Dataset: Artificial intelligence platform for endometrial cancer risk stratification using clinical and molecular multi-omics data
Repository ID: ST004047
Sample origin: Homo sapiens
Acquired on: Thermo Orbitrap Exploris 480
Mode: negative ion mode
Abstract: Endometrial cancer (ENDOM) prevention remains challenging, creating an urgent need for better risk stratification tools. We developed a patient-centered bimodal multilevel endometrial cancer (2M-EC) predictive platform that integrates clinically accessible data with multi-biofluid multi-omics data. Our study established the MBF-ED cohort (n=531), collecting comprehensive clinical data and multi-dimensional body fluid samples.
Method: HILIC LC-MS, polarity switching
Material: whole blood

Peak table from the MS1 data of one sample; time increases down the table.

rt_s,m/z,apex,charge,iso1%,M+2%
387,99.009,3.0e6,1,4,-
387,316.045,2.5e6,1,20,-
387,154.975,7.6e5,-,-,-
388,109.040,7.0e5,-,-,-
388,118.023,3.2e6,-,-,-
388,378.972,1.7e6,1,14,23
388,302.076,9.4e5,-,-,-
388,438.993,8.4e5,-,-,-
388,339.000,6.2e5,-,-,-
388,189.088,5.0e5,-,-,-
388,376.956,4.7e5,-,-,-
389,243.039,6.9e6,-,-,-
389,280.995,4.6e6,-,-,-
389,99.009,2.8e6,1,4,-
389,404.999,1.7e6,-,-,-
389,476.949,9.6e5,1,15,27
389,245.037,6.2e5,-,-,-
389,282.993,5.9e5,-,-,-
390,88.040,4.1e6,-,-,-
390,145.054,1.1e6,-,-,-
390,145.068,1.0e6,-,-,-
390,336.961,8.9e5,-,-,-
390,320.930,7.8e5,-,-,-
390,145.072,5.2e5,-,-,-
390,103.040,1.3e6,-,-,-
391,147.030,4.1e6,1,5,-
391,311.075,2.1e6,1,13,-
391,113.036,1.6e6,-,-,-
391,109.041,1.5e6,-,-,-
391,146.059,1.2e6,1,9,9
391,367.043,1.1e6,1,10,29
391,84.045,6.1e5,-,-,-
391,525.041,5.3e5,-,-,-
391,341.016,5.2e5,-,-,-
392,288.060,7.0e6,1,10,8
392,128.035,6.5e6,1,6,-
392,174.041,3.5e6,1,7,-
392,315.071,2.1e6,1,10,9
392,349.031,1.2e6,1,13,7
392,101.072,1.2e6,-,-,-
392,160.025,9.5e5,-,-,-
392,465.020,6.6e5,-,-,-
392,244.042,5.9e5,-,-,-
392,125.036,5.6e5,-,-,-
392,427.064,5.1e5,-,-,-
392,131.046,7.2e6,1,5,-
392,338.087,4.6e6,1,14,8
392,168.078,3.8e6,1,8,-
392,185.057,1.4e6,1,8,-
392,110.072,1.4e6,-,-,-
392,114.020,9.3e5,-,-,-
392,202.012,7.1e5,-,-,-
393,203.067,1.2e6,-,-,-
393,267.011,7.2e5,-,-,-
394,241.023,2.1e6,1,9,8
394,192.018,1.8e6,1,7,8
394,347.088,8.7e5,-,-,-
394,239.968,6.2e5,-,-,-
394,274.045,4.6e5,-,-,-
394,117.019,3.6e6,-,-,-
394,297.061,1.8e6,1,9,7
394,247.034,1.2e6,1,10,-
394,288.998,9.5e5,-,-,-
394,289.995,6.1e5,-,-,-
394,154.054,5.8e5,-,-,-
394,154.068,5.3e5,-,-,-
394,236.077,4.6e5,-,-,-
395,215.067,1.4e6,-,-,-
395,116.035,5.3e5,-,-,-
396,74.025,7.9e6,-,-,-
396,322.113,4.3e6,-,-,-
396,313.113,2.6e6,-,-,-
396,110.072,2.0e6,-,-,-
396,193.035,1.7e6,-,-,-
396,137.036,1.5e6,-,-,-
396,118.051,1.4e6,-,-,-
396,103.040,1.3e6,-,-,-
396,132.030,1.2e6,-,-,-
396,278.929,1.1e6,-,-,-
396,155.060,1.1e6,-,-,-
396,113.036,1.0e6,-,-,-
396,265.021,9.0e5,-,-,-
396,72.009,7.8e5,-,-,-
396,376.906,7.2e5,-,-,-
396,225.049,6.0e5,-,-,-
396,308.098,5.4e5,-,-,-
396,272.086,7.3e6,-,-,-
396,281.087,6.1e6,-,-,-
396,231.060,4.9e6,-,-,-
396,167.044,4.0e6,-,-,-
396,93.046,3.5e6,-,-,-
396,331.114,2.3e6,-,-,-
396,262.955,1.2e6,-,-,-
396,182.032,9.6e5,-,-,-
396,258.071,8.8e5,-,-,-
396,136.052,7.4e5,-,-,-
396,274.021,6.0e5,-,-,-
396,376.963,5.7e5,-,-,-
396,336.971,4.9e5,-,-,-
396,116.929,4.9e5,-,-,-
396,257.076,4.8e5,-,-,-
396,81.046,4.7e5,-,-,-
396,139.026,4.7e5,-,-,-
397,119.017,1.5e6,-,-,-
397,524.938,8.9e5,-,-,-
397,344.958,8.4e5,-,-,-
397,622.915,6.3e5,-,-,-
397,356.024,5.4e5,-,-,-
397,318.080,5.3e5,-,-,-
397,458.967,5.3e5,-,-,-
397,237.049,5.2e5,-,-,-
398,236.065,6.1e6,-,-,-
398,176.044,5.1e6,1,8,-
398,258.047,3.7e6,-,-,-
398,508.964,2.2e6,-,-,-
398,606.941,1.8e6,-,-,-
398,249.047,1.8e6,-,-,-
398,500.977,1.8e6,-,-,-
398,340.050,1.7e6,-,-,-
398,309.068,1.6e6,-,-,-
398,213.049,1.5e6,-,-,-
398,418.974,1.4e6,-,-,-
398,426.961,1.3e6,-,-,-
398,360.990,1.0e6,-,-,-
398,200.054,9.7e5,-,-,-
398,268.042,8.1e5,-,-,-
398,438.027,7.7e5,-,-,-
398,156.028,7.6e5,-,-,-
398,250.081,5.1e5,-,-,-
398,770.946,3.2e6,1,21,-
398,582.980,2.7e6,-,-,-
398,473.074,2.2e6,-,-,-
398,391.071,2.1e6,-,-,-
398,432.048,2.0e6,-,-,-
398,688.944,2.0e6,-,-,-
398,524.995,1.7e6,-,-,-
398,263.012,1.6e6,-,-,-
398,350.044,1.4e6,-,-,-
398,238.994,1.2e6,-,-,-
398,712.962,8.3e5,-,-,-
398,950.927,7.4e5,-,-,-
398,170.043,6.7e5,-,-,-
398,598.954,4.8e5,-,-,-
399,672.970,7.6e6,1,15,14
399,320.997,7.0e6,-,-,-
399,590.967,5.5e6,1,16,11
399,934.953,2.9e6,1,28,-
399,852.949,2.8e6,-,-,-
399,1016.956,2.6e6,-,-,-
399,664.983,2.6e6,-,-,-
399,942.940,1.9e6,-,-,-
399,413.053,1.9e6,-,-,-
399,717.965,1.4e6,-,-,-
399,514.051,1.4e6,-,-,-
399,807.955,1.2e6,-,-,-
399,794.965,1.2e6,-,-,-
399,555.077,1.2e6,-,-,-
399,442.993,1.1e6,-,-,-
399,637.079,1.0e6,-,-,-
399,606.999,8.2e5,-,-,-
399,766.953,7.2e5,-,-,-
399,584.980,5.6e5,-,-,-
400,836.976,8.0e6,1,25,14
400,1024.942,2.4e6,-,-,-
400,1106.947,2.3e6,-,-,-
400,840.969,2.1e6,-,-,-
400,758.967,2.1e6,2,52,-
400,848.956,1.5e6,-,-,-
400,495.056,1.0e6,-,-,-
400,860.937,9.6e5,-,-,-
400,876.968,9.3e5,-,-,-
400,746.986,3.3e6,1,26,-
400,799.968,2.1e6,2,72,-
400,963.974,1.8e6,-,-,-
400,922.973,1.6e6,-,-,-
400,882.473,1.4e6,-,-,-
400,422.053,1.3e6,-,-,-
400,975.955,1.3e6,-,-,-
400,1188.949,1.1e6,-,-,-
400,893.952,1.1e6,-,-,-
400,596.054,8.4e5,-,-,-
400,676.964,8.2e5,-,-,-
400,499.040,7.7e5,-,-,-
400,680.958,7.1e5,-,-,-
400,133.014,4.9e5,-,-,-
401,171.027,3.0e6,-,-,-
401,684.007,1.3e6,-,-,-
401,719.082,7.1e5,-,-,-
401,155.033,6.6e5,-,-,-
402,918.979,7.2e6,1,27,-
402,146.046,6.3e6,-,-,-
402,1000.982,5.5e6,1,30,19
402,127.001,5.3e6,-,-,-
402,766.010,2.8e6,-,-,-
402,930.016,2.7e6,-,-,-
402,848.012,2.0e6,-,-,-
402,1098.959,1.7e6,-,-,-
402,676.020,1.6e6,-,-,-
402,1009.973,1.3e6,-,-,-
402,841.471,1.3e6,-,-,-
